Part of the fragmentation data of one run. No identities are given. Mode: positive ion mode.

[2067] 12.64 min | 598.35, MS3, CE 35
mass       Intensity
240.201    2
296.439    2
322.310    2
324.242    2
341.335    9
342.164    34
349.856    2
359.236    23
408.159    2
433.262    3
435.062    5
451.208    2
453.395    1
480.229    2
497.390    4
521.495    1
535.562    3
536.524    2
546.503    1
563.250    11
564.190    7
580.382    34
581.378    100

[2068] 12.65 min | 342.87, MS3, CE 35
mass       Intensity
315.196    24
325.203    100

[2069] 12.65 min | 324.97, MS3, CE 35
mass       Intensity
273.581    100

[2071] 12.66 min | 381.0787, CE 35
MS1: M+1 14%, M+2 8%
mass       Intensity
221.941    10
248.188    10
302.329    12
312.374    11
322.038    4
336.879    8
350.953    5
363.255    100

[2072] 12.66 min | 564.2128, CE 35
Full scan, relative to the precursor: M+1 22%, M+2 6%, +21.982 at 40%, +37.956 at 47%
mass       Intensity
203.927    7
221.917    100
313.109    10
325.144    3
342.212    5
343.053    3
406.148    20
467.718    15
492.212    9
494.289    4
527.905    6
545.254    15
545.968    18

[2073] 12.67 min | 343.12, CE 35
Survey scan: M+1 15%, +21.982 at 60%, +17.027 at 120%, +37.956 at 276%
mass       Intensity
162.956    10
189.005    1
222.055    5
233.084    5
283.332    6
288.741    5
292.300    3
306.180    2
306.851    5
325.051    100
336.721    2

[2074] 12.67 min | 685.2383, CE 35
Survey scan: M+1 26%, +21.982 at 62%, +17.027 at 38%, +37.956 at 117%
mass       Intensity
343.988    51
463.974    65
465.133    98
505.728    10
587.827    100
649.852    13
666.797    34
667.850    94

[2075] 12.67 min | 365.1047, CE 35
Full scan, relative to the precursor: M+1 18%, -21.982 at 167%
mass       Intensity
184.965    6
203.069    13
245.070    7
275.188    1
305.196    100
306.068    4
335.184    1
347.121    71
348.251    1

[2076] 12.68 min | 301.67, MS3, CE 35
mass       Intensity
241.660    60
253.616    79
254.284    21
293.000    100

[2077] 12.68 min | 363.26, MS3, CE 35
mass       Intensity
331.301    100

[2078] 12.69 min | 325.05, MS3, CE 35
mass       Intensity
163.031    100
181.725    52

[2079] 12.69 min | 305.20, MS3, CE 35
mass       Intensity
131.466    2
143.048    5
185.075    3
202.999    2
245.116    100
259.209    1
275.222    9
287.248    9

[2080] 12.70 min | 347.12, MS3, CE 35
mass       Intensity
135.760    18
185.146    79
203.051    80
241.125    15
287.032    53
317.264    100

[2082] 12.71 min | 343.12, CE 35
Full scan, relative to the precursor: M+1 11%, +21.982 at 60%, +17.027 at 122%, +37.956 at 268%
mass       Intensity
162.843    11
174.804    1
180.866    3
189.066    1
270.300    3
295.255    4
306.773    7
324.243    12
324.978    100
331.047    2
337.182    3

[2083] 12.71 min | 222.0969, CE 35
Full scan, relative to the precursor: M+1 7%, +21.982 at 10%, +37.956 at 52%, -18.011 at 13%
mass       Intensity
185.982    2
203.987    100

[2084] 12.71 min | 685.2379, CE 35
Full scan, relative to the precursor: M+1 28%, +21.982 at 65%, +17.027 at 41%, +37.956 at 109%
mass       Intensity
325.698    14
343.259    36
344.274    6
439.987    9
465.040    100
465.678    3
468.070    12
569.569    11
587.495    8
588.287    12
649.909    24
655.043    32
667.061    18
667.915    38

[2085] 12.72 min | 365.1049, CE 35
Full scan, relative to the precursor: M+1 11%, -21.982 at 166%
mass       Intensity
151.846    1
184.999    4
203.085    11
245.139    5
275.195    4
305.119    100
306.191    1
335.238    3
347.198    88
355.868    2

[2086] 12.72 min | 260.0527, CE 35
mass       Intensity
104.032    3
146.981    4
158.992    3
173.009    2
186.063    3
201.904    5
224.224    36
242.202    100
251.053    14

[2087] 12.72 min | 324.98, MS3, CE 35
mass       Intensity
144.951    100

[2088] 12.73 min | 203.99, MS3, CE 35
mass       Intensity
125.973    35
138.039    2
143.946    2
167.859    36
185.955    100

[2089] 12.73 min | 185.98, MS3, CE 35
mass       Intensity
108.940    2
125.902    11
138.083    24
144.044    26
167.795    100

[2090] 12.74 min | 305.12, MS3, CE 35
mass       Intensity
185.062    2
203.158    5
215.016    1
245.157    100
275.275    7
287.154    6

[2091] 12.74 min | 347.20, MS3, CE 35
mass       Intensity
184.967    80
203.098    61
226.624    29
238.310    8
259.073    20
287.108    28
317.197    100
327.100    9
329.292    5

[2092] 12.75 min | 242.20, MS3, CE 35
mass       Intensity
164.039    17
180.185    15
182.165    25
206.316    15
224.237    100

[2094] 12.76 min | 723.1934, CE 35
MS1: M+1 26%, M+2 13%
mass       Intensity
365.155    6
381.186    100
429.900    2
440.406    5
492.158    6
500.875    5
523.179    5
541.969    2
560.919    3
599.805    4
604.531    2
625.179    13
648.247    2
703.820    2

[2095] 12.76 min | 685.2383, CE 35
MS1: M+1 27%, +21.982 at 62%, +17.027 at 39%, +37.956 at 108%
mass       Intensity
324.982    24
342.950    89
429.003    5
463.128    28
464.125    12
479.160    12
487.008    5
503.991    2
504.861    11
587.016    1
648.981    36
666.913    100
676.000    17

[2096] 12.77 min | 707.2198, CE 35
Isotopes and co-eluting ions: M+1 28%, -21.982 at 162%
mass       Intensity
365.163    100
535.077    3

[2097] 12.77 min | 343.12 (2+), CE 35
mass       Intensity
122.032    3
144.959    3
162.891    11
181.023    4
189.203    3
223.203    1
234.994    1
253.362    2
264.060    1
283.121    2
290.192    2
291.348    2
293.888    3
306.826    4
323.611    5
324.863    100
325.601    3
331.511    8
334.294    4
352.744    2
457.019    3
486.922    2
491.897    2
501.278    2

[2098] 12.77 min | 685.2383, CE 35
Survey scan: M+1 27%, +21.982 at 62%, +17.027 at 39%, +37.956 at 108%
mass       Intensity
306.699    14
314.293    9
325.158    57
344.006    31
349.359    26
360.303    14
465.034    100
466.335    55
488.199    10
489.120    14
528.275    14
571.956    23
586.651    15
588.296    13
649.896    25
667.672    93
668.318    13

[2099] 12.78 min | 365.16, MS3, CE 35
mass       Intensity
185.136    5
203.095    12
275.208    5
287.454    1
305.143    100
347.226    61

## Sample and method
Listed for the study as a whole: food metagenome, blank sample
MS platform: LTQ-FT (Thermo Fisher Scientific)
Run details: food: Yogurt; organism: food metagenome
Data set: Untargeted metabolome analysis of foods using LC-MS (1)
